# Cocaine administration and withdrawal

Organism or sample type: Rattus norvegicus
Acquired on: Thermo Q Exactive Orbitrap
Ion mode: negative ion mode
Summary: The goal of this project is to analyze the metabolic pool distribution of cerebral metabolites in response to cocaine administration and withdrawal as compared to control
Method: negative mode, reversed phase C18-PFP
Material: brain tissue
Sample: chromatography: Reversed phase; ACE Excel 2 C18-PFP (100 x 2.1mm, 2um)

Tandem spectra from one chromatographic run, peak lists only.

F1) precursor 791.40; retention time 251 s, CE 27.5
766.63  100;
776.65  51;
770.70  8

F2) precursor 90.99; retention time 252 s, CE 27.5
90.93  100;
70.93  9;
58.99  4;
88.97  3

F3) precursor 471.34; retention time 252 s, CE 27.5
396.32  100;
427.38  50;
453.39  45;
409.30  43;
352.34  33;
356.31  24;
397.39  20;
410.31  13;
339.30  12;
454.41  10;
428.37  10;
357.34  9;
353.35  9;
414.36  7;
321.23  5;
415.43  4;
426.20  3;
334.51  3

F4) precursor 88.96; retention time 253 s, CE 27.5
88.96  100

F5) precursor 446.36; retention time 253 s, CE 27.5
428.19  100;
402.31  50;
127.97  27;
273.21  25;
429.23  24;
317.33  13;
403.30  11;
145.93  9;
384.21  5;
274.26  4;
401.30  4;
316.60  4

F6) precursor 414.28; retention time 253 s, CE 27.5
396.30  100;
339.28  65;
352.26  62;
370.27  39;
397.35  22;
353.34  16;
354.91  15;
338.30  14;
371.31  14;
340.24  12;
277.29  12;
357.38  9;
321.19  9;
395.23  5;
356.12  4;
294.14  4;
295.30  3;
358.42  3;
322.26  3

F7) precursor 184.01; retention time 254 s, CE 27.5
138.94  100;
88.97  53;
165.04  45;
93.08  20;
109.03  14;
140.03  14;
68.79  13;
166.13  12;
124.97  12;
100.99  12;
155.21  11;
111.04  9;
57.12  9;
141.08  7;
149.90  6;
123.41  6;
121.20  6;
96.93  6;
102.85  5;
136.94  3

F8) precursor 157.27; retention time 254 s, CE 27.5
157.07  100;
113.01  5;
139.03  5;
138.03  2;
127.23  1;
98.19  1;
87.07  1;
110.97  1;
97.03  1;
101.00  1;
99.10  1;
95.07  1

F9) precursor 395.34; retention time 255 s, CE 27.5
377.52  100;
350.30  86;
351.22  51;
322.05  47;
378.48  38;
288.81  34;
352.26  34;
333.17  33;
376.49  30;
323.92  28;
332.25  27;
327.22  20;
228.30  18;
349.18  15;
337.26  14;
289.80  13;
245.15  13;
300.07  13;
154.15  13;
272.65  13;
393.78  11;
314.68  11;
310.42  11;
175.21  11;
338.28  11;
356.05  10;
181.74  9;
115.90  9;
190.96  9;
204.23  8;
303.25  8;
131.77  8;
380.03  8;
195.23  8;
340.98  8;
336.02  8

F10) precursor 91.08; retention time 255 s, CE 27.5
90.97  100;
71.03  8;
59.02  7;
88.95  2

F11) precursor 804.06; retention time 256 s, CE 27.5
789.36  100;
779.47  61;
793.82  52;
763.45  38;
773.60  37;
784.06  29;
788.03  18;
783.20  18;
772.98  13;
745.05  11;
759.42  9;
780.22  9;
778.06  8;
767.32  8;
774.29  7;
734.92  7;
777.27  6;
794.54  6;
769.67  6;
785.00  5;
725.10  5;
739.56  5;
764.34  4;
749.61  4;
768.01  3;
745.96  3

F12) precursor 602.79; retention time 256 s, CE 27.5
591.95  100;
558.33  4

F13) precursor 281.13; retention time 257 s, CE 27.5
263.10  100

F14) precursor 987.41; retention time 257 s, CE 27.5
964.80  100;
972.24  68;
949.78  61;
971.49  60;
962.75  36;
956.68  29;
965.78  25;
950.75  23;
955.62  18;
934.93  16;
804.32  15;
941.65  10;
841.05  10;
833.01  10;
819.21  9;
826.19  8;
968.87  8;
940.72  8;
831.99  8;
969.99  6;
973.25  5;
935.92  5;
817.06  5;
958.00  5;
789.28  4;
970.85  4;
827.10  3;
954.96  3

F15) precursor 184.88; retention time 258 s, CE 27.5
141.11  100;
167.05  91;
185.18  64;
88.96  41;
140.00  40;
96.97  27;
114.92  24;
139.10  19;
151.77  8;
153.04  6;
125.09  6;
123.07  5;
85.12  4;
155.92  4;
150.91  3;
128.85  3;
148.13  3;
68.72  3

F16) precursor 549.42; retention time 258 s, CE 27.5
463.35  100;
487.28  70;
531.38  49;
464.49  27;
488.38  18;
532.43  15;
415.40  3;
505.43  3

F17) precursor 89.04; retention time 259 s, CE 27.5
88.97  100

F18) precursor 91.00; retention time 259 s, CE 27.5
90.95  100;
70.92  7;
59.00  4;
88.91  4

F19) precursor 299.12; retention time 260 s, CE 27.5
224.14  100;
255.17  21;
237.12  18;
281.17  10;
225.06  9;
185.14  7;
283.23  5;
130.96  4;
142.97  4;
112.98  4

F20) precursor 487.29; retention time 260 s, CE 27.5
361.30  100;
468.16  85;
470.07  53;
441.95  45;
469.23  43;
383.40  32;
442.89  22;
441.29  20;
345.22  20;
346.25  19;
443.50  18;
418.99  18;
446.06  17;
289.29  15;
478.26  15;
465.35  15;
379.80  14;
423.46  14;
476.82  12;
333.15  11;
381.36  10;
379.03  9;
445.29  9;
362.30  8;
425.51  8;
354.53  8;
358.39  8;
372.39  7;
427.34  7;
455.98  7;
444.37  7;
324.13  7;
281.92  7;
461.02  6;
457.19  6;
487.03  5

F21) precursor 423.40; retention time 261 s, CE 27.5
405.23  100;
406.27  42;
153.96  37;
404.16  32;
409.03  28;
407.13  26;
391.36  23;
380.34  21;
379.19  21;
392.36  21;
167.03  16;
335.37  16;
378.27  16;
350.40  13;
384.18  11;
403.02  11;
360.29  11;
361.14  11;
337.34  10;
237.81  10;
390.41  10;
363.84  10;
396.07  8;
382.25  8;
203.40  7;
334.04  7;
278.48  7;
388.19  7;
381.33  7;
348.03  7;
365.76  6;
345.18  6;
332.28  6;
375.09  6;
371.29  5;
353.29  5

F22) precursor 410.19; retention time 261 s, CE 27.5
281.13  100;
127.98  39;
366.03  29;
282.18  23;
153.92  19;
364.77  17;
392.11  16;
391.05  13;
146.01  11;
367.27  7;
252.11  7;
341.80  5;
319.88  5;
315.27  4;
373.21  4;
393.19  4;
129.05  3;
333.03  3;
291.57  3

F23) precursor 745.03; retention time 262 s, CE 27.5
734.91  100;
735.62  45;
699.80  7;
709.61  4;
703.44  4;
733.31  3;
697.09  3

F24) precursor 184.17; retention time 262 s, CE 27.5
139.01  100;
165.04  92;
88.97  81;
141.05  75;
166.60  27;
139.96  26;
184.48  25;
96.99  24;
137.26  23;
69.01  18;
108.88  16;
154.44  15;
124.88  15;
123.04  11;
92.05  11;
120.97  9;
168.05  9;
169.08  8;
103.05  7;
167.26  7;
133.14  6;
109.92  6;
100.96  6;
152.78  6;
114.85  6;
112.79  6;
93.15  6;
142.07  5;
142.94  5;
111.25  4;
98.90  3

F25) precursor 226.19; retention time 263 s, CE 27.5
184.04  100;
185.07  10;
182.04  7;
166.96  4

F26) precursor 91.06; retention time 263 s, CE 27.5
91.00  100;
70.89  9;
58.91  5;
88.87  3;
74.89  1

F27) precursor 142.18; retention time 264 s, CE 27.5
142.20  100;
70.98  3;
100.99  3;
127.13  2;
112.98  2;
133.10  2;
97.00  2;
100.19  1;
114.94  1;
122.94  1;
114.12  1;
58.04  1;
99.04  1;
125.89  1;
81.02  1;
111.04  1;
125.16  1;
111.88  1;
84.01  1;
97.99  1;
85.90  1;
101.87  1;
69.00  1

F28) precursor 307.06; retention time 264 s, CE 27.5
259.09  100;
261.14  88;
262.28  36;
263.04  14;
260.17  12;
289.15  7;
279.05  7;
233.26  5

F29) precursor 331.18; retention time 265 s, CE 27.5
287.19  100;
269.20  68;
313.22  39;
162.04  38;
243.20  32;
288.20  17;
270.20  10;
314.39  7;
189.10  6;
253.14  4;
244.33  3

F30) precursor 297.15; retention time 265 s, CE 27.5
235.19  100;
279.17  50;
236.11  12;
278.29  8;
280.12  6

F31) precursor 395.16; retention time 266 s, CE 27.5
350.99  100;
376.60  42;
199.08  28;
377.41  25;
352.24  19;
365.38  18;
349.44  18;
333.12  16;
167.18  14;
153.06  13;
265.10  12;
380.27  12;
362.79  12;
363.80  11;
328.08  11;
315.33  8;
205.15  8;
184.05  7;
313.13  7;
393.50  7;
141.86  7;
253.20  6;
254.84  6;
224.97  6;
271.65  6;
293.70  6;
221.10  4;
340.90  4;
300.11  4;
334.31  4;
316.24  4;
355.30  3;
223.14  3

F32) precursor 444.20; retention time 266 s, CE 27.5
426.24  100;
400.33  73;
146.00  72;
315.21  70;
128.03  43;
314.20  36;
271.21  34;
427.35  32;
401.39  23;
399.48  14;
316.37  14;
225.01  13;
425.34  9;
382.33  8;
253.22  7;
349.11  7;
383.42  5;
128.96  4;
381.22  3;
272.31  3

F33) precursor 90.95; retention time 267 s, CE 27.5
90.97  100;
70.98  11;
89.05  5;
59.04  4

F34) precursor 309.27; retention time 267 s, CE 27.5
247.22  100;
291.19  59;
248.26  15;
292.27  9;
265.23  4

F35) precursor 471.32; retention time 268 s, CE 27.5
453.07  100;
341.20  67;
428.16  55;
452.20  48;
426.16  44;
350.81  36;
427.13  31;
414.08  26;
454.29  24;
357.10  23;
461.17  23;
409.10  19;
154.01  18;
299.28  18;
440.04  17;
395.05  16;
385.58  14;
384.12  13;
401.95  12;
342.51  11;
155.08  11;
367.62  11;
450.06  11;
401.15  10;
408.05  10;
438.21  9;
338.24  8;
441.41  8;
249.14  7;
425.07  7;
331.31  7;
352.23  7;
283.03  6;
182.05  6;
329.11  6;
369.16  6

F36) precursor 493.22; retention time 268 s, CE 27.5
475.29  100;
476.25  28;
373.45  11;
448.73  9;
474.48  8;
492.97  7;
450.23  6;
449.39  4;
363.30  4

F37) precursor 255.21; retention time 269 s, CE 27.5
211.14  100;
212.10  56;
210.16  22;
255.22  19;
237.21  11;
238.02  10;
226.25  9;
192.09  9;
209.24  7;
227.15  7;
225.27  6;
193.86  5;
183.52  5;
228.05  4;
241.11  4;
188.91  4;
125.10  4;
236.38  4;
197.17  3;
195.03  3

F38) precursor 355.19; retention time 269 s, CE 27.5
311.14  100;
161.98  60;
193.07  7;
237.11  5;
337.02  4

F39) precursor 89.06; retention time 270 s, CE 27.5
89.05  100;
88.01  4

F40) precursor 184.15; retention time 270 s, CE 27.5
138.97  100;
89.06  84;
165.13  73;
155.17  25;
141.02  24;
125.03  24;
96.98  20;
56.95  17;
139.99  17;
152.90  16;
109.07  15;
69.01  14;
100.95  13;
166.09  13;
166.97  12;
184.06  7;
113.04  7;
121.18  7;
137.12  7;
155.98  7;
123.24  6;
111.08  5;
117.09  5;
72.70  4;
98.79  4;
157.25  4;
85.12  4;
71.24  4;
167.95  4;
158.06  3
